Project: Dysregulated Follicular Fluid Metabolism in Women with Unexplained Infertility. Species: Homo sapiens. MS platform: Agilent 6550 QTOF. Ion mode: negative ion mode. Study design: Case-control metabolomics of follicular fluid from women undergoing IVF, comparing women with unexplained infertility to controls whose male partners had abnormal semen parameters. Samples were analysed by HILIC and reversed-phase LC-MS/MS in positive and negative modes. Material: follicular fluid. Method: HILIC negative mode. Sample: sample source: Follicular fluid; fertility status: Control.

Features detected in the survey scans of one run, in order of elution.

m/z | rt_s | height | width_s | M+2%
742.9969 | 1093 | 8.0e2 | 50 | -
939.0218 | 1093 | 7.5e2 | 55 | -
753.0068 | 1093 | 7.4e2 | 15 | -
245.0924 | 1093 | 6.7e2 | 36 | -
605.0039 | 1093 | 5.8e2 | 23 | -
297.0418 | 1093 | 5.7e2 | 21 | -
442.1004 | 1093 | 5.6e2 | 15 | -
756.1346 | 1093 | 5.0e2 | 67 | -
694.9997 | 1093 | 4.8e2 | 27 | -
657.0008 | 1095 | 7.6e2 | 13 | -
909.0120 | 1095 | 6.8e2 | 28 | -
971.0180 | 1095 | 6.6e2 | 31 | -
653.0089 | 1095 | 6.1e2 | 45 | -
751.0097 | 1095 | 5.8e2 | 31 | -
957.0221 | 1095 | 5.5e2 | 28 | -
699.0726 | 1095 | 5.3e2 | 24 | -
949.0027 | 1095 | 5.2e2 | 31 | -
425.0826 | 1096 | 8.5e2 | 26 | -
457.1739 | 1096 | 8.4e2 | 12 | -
783.3768 | 1096 | 7.3e2 | 69 | -
829.0069 | 1096 | 7.1e2 | 36 | -
770.9898 | 1096 | 7.1e2 | 16 | -
821.0055 | 1096 | 6.9e2 | 25 | -
713.0104 | 1096 | 6.6e2 | 35 | -
853.0116 | 1096 | 6.5e2 | 31 | -
640.9893 | 1096 | 6.5e2 | 26 | -
817.1253 | 1096 | 6.4e2 | 54 | -
663.0099 | 1096 | 6.2e2 | 19 | -
887.0002 | 1096 | 5.8e2 | 40 | -
568.9968 | 1096 | 5.6e2 | 15 | -
461.1576 | 1096 | 5.3e2 | 15 | -
467.3004 | 1096 | 5.2e2 | 23 | -
874.0100 | 1096 | 5.2e2 | 14 | -
197.9685 | 1096 | 4.7e2 | 31 | -
318.0566 | 1097 | 9.1e2 | 34 | -
927.0184 | 1097 | 7.6e2 | 77 | -
707.0051 | 1097 | 7.4e2 | 70 | -
795.0011 | 1097 | 7.1e2 | 38 | -
442.1346 | 1097 | 6.9e2 | 72 | -
624.9913 | 1097 | 6.5e2 | 12 | -
756.9936 | 1097 | 6.5e2 | 15 | -
991.0133 | 1097 | 6.4e2 | 17 | -
495.2961 | 1097 | 6.3e2 | 111 | -
682.9979 | 1097 | 5.8e2 | 37 | -
941.0159 | 1097 | 5.7e2 | 47 | -
420.1070 | 1097 | 5.6e2 | 39 | -
556.2149 | 1097 | 5.6e2 | 19 | -
905.0126 | 1097 | 5.4e2 | 21 | -
607.0221 | 1097 | 5.2e2 | 11 | -
977.0270 | 1097 | 5.1e2 | 13 | -
415.0496 | 1099 | 9.7e2 | 164 | -
786.9942 | 1099 | 7.0e2 | 44 | -
995.0177 | 1099 | 7.0e2 | 40 | -
795.0145 | 1099 | 6.2e2 | 30 | -
445.1701 | 1099 | 6.2e2 | 18 | -
754.9906 | 1099 | 5.7e2 | 14 | -
729.0879 | 1099 | 5.6e2 | 28 | -
296.0535 | 1099 | 5.4e2 | 23 | -
602.9876 | 1099 | 5.1e2 | 20 | -
309.0451 | 1102 | 1.1e3 | 157 | -
472.1633 | 1102 | 9.5e2 | 110 | -
931.0095 | 1102 | 7.2e2 | 19 | -
769.0028 | 1102 | 6.8e2 | 37 | -
688.9989 | 1102 | 6.8e2 | 17 | -
771.0048 | 1102 | 6.6e2 | 23 | -
815.0227 | 1102 | 6.5e2 | 34 | -
745.5271 | 1102 | 6.3e2 | 46 | -
422.1033 | 1102 | 6.3e2 | 22 | -
677.0010 | 1102 | 6.2e2 | 34 | -
644.9980 | 1102 | 6.1e2 | 44 | -
725.0803 | 1102 | 5.6e2 | 33 | -
367.0476 | 1102 | 4.7e2 | 26 | -
333.1005 | 1105 | 1.1e3 | 66 | -
725.0002 | 1105 | 8.3e2 | 53 | -
588.9934 | 1105 | 7.6e2 | 41 | -
813.0141 | 1105 | 6.8e2 | 29 | -
217.0226 | 1105 | 6.5e2 | 27 | -
606.9897 | 1105 | 6.4e2 | 21 | -
479.1667 | 1105 | 6.3e2 | 144 | -
681.0042 | 1105 | 5.9e2 | 18 | -
618.9953 | 1105 | 5.8e2 | 13 | -
981.0172 | 1105 | 5.4e2 | 54 | -
967.0159 | 1105 | 5.2e2 | 40 | -
576.9993 | 1105 | 5.0e2 | 18 | -
117.9255 | 1107 | 1.2e3 | 147 | -
384.1293 | 1107 | 7.8e2 | 60 | -
622.9958 | 1107 | 7.3e2 | 108 | -
433.1646 | 1107 | 6.7e2 | 23 | -
903.0090 | 1107 | 6.5e2 | 68 | -
732.9981 | 1107 | 6.2e2 | 53 | -
571.0013 | 1107 | 5.3e2 | 28 | -
881.0174 | 1107 | 5.3e2 | 51 | -
547.0692 | 1107 | 5.2e2 | 40 | -
401.1695 | 1107 | 5.0e2 | 38 | -
541.1824 | 1107 | 4.6e2 | 16 | -
298.0299 | 1108 | 1.3e3 | 153 | -
861.0087 | 1108 | 6.7e2 | 35 | -
953.0158 | 1108 | 6.2e2 | 77 | -
891.0214 | 1108 | 5.4e2 | 18 | -
651.0123 | 1108 | 5.1e2 | 19 | -
514.9936 | 1108 | 4.8e2 | 23 | -
137.8885 | 1109 | 1.1e3 | 105 | -
947.0164 | 1109 | 7.5e2 | 95 | -
675.0032 | 1109 | 7.2e2 | 36 | -
672.9935 | 1109 | 7.1e2 | 38 | -
604.9956 | 1109 | 6.9e2 | 28 | -
637.0646 | 1109 | 6.6e2 | 109 | -
913.0156 | 1109 | 6.6e2 | 64 | -
923.0209 | 1109 | 6.5e2 | 32 | -
313.0934 | 1109 | 6.4e2 | 69 | -
899.0160 | 1109 | 6.4e2 | 71 | -
849.0070 | 1109 | 6.3e2 | 48 | -
114.9316 | 1109 | 6.3e2 | 47 | -
993.0141 | 1109 | 6.1e2 | 32 | -
332.0894 | 1109 | 6.0e2 | 18 | -
711.0902 | 1109 | 5.9e2 | 38 | -
778.9997 | 1109 | 5.9e2 | 21 | -
943.0009 | 1109 | 5.8e2 | 40 | -
478.9959 | 1109 | 5.5e2 | 21 | -
907.0374 | 1109 | 5.5e2 | 18 | -
659.0011 | 1109 | 5.0e2 | 15 | -
660.9968 | 1111 | 7.5e2 | 90 | -
919.0065 | 1111 | 7.4e2 | 104 | -
854.9961 | 1111 | 7.3e2 | 67 | -
560.9944 | 1111 | 7.3e2 | 42 | -
875.0107 | 1111 | 6.7e2 | 60 | -
628.9846 | 1111 | 6.5e2 | 49 | -
369.1213 | 1111 | 6.3e2 | 21 | -
945.0173 | 1111 | 6.0e2 | 20 | -
899.0035 | 1111 | 5.9e2 | 30 | -
829.1202 | 1111 | 5.7e2 | 54 | -
879.0188 | 1111 | 5.7e2 | 21 | -
801.0173 | 1114 | 8.4e2 | 11 | -
403.1248 | 1114 | 7.2e2 | 48 | -
706.9978 | 1114 | 7.1e2 | 11 | -
415.1419 | 1114 | 6.9e2 | 41 | -
678.9983 | 1114 | 6.7e2 | 29 | -
629.3760 | 1114 | 6.7e2 | 94 | -
424.0869 | 1114 | 6.4e2 | 47 | -
715.0137 | 1114 | 6.2e2 | 21 | -
465.2927 | 1114 | 6.0e2 | 73 | -
967.0300 | 1114 | 5.5e2 | 11 | -
580.9981 | 1114 | 5.2e2 | 23 | -
867.0095 | 1118 | 7.4e2 | 83 | -
263.0469 | 1118 | 6.9e2 | 23 | -
777.0018 | 1118 | 6.6e2 | 53 | -
656.9999 | 1118 | 6.5e2 | 23 | -
461.1588 | 1118 | 6.5e2 | 40 | -
873.0063 | 1118 | 6.3e2 | 47 | -
941.0009 | 1118 | 5.8e2 | 19 | -
689.4666 | 1118 | 5.1e2 | 18 | -
998.1042 | 1118 | 5.0e2 | 20 | -
251.0316 | 1119 | 1.6e3 | 190 | -
386.1419 | 1119 | 1.1e3 | 77 | -
931.0185 | 1119 | 7.4e2 | 29 | -
722.9943 | 1119 | 6.9e2 | 43 | -
823.0061 | 1119 | 6.1e2 | 29 | -
193.0514 | 1119 | 6.0e2 | 36 | -
422.1006 | 1119 | 5.5e2 | 19 | -
358.0129 | 1119 | 4.9e2 | 23 | -
255.0436 | 1120 | 1.1e3 | 89 | -
701.0065 | 1120 | 9.4e2 | 87 | -
360.1292 | 1120 | 7.9e2 | 52 | -
606.9981 | 1120 | 6.9e2 | 27 | -
819.0104 | 1120 | 6.9e2 | 54 | -
496.9925 | 1120 | 6.8e2 | 23 | -
612.9954 | 1120 | 6.1e2 | 28 | -
256.0548 | 1120 | 4.6e2 | 14 | -
323.0247 | 1123 | 1.0e3 | 169 | -
785.0008 | 1123 | 7.9e2 | 47 | -
837.0113 | 1123 | 7.6e2 | 22 | -
755.0038 | 1123 | 7.4e2 | 29 | -
575.0053 | 1123 | 7.3e2 | 14 | -
805.0033 | 1123 | 7.2e2 | 50 | -
665.0046 | 1123 | 7.0e2 | 20 | -
857.0171 | 1123 | 6.7e2 | 46 | -
885.0135 | 1123 | 6.5e2 | 55 | -
808.9980 | 1123 | 6.4e2 | 33 | -
139.0021 | 1123 | 6.4e2 | 38 | -
937.0196 | 1123 | 6.2e2 | 32 | -
597.0543 | 1123 | 5.9e2 | 43 | -
341.1932 | 1123 | 5.3e2 | 23 | -
163.0003 | 1125 | 1.2e3 | 242 | -
802.1284 | 1125 | 8.1e2 | 102 | -
360.0997 | 1125 | 8.1e2 | 96 | -
768.9968 | 1125 | 7.6e2 | 24 | -
358.0856 | 1125 | 6.9e2 | 185 | -
514.9846 | 1125 | 6.8e2 | 28 | -
843.0158 | 1125 | 6.8e2 | 14 | -
864.9987 | 1125 | 6.3e2 | 19 | -
911.0026 | 1125 | 6.2e2 | 9 | -
746.9986 | 1125 | 5.4e2 | 14 | -
339.0230 | 1125 | 5.4e2 | 22 | -
699.0707 | 1125 | 5.1e2 | 13 | -
440.2736 | 1125 | 4.7e2 | 33 | -
290.0600 | 1128 | 1.1e3 | 28 | -
502.2008 | 1128 | 9.1e2 | 159 | -
725.0054 | 1128 | 8.7e2 | 12 | -
879.0057 | 1128 | 7.5e2 | 13 | -
514.1989 | 1128 | 7.2e2 | 60 | -
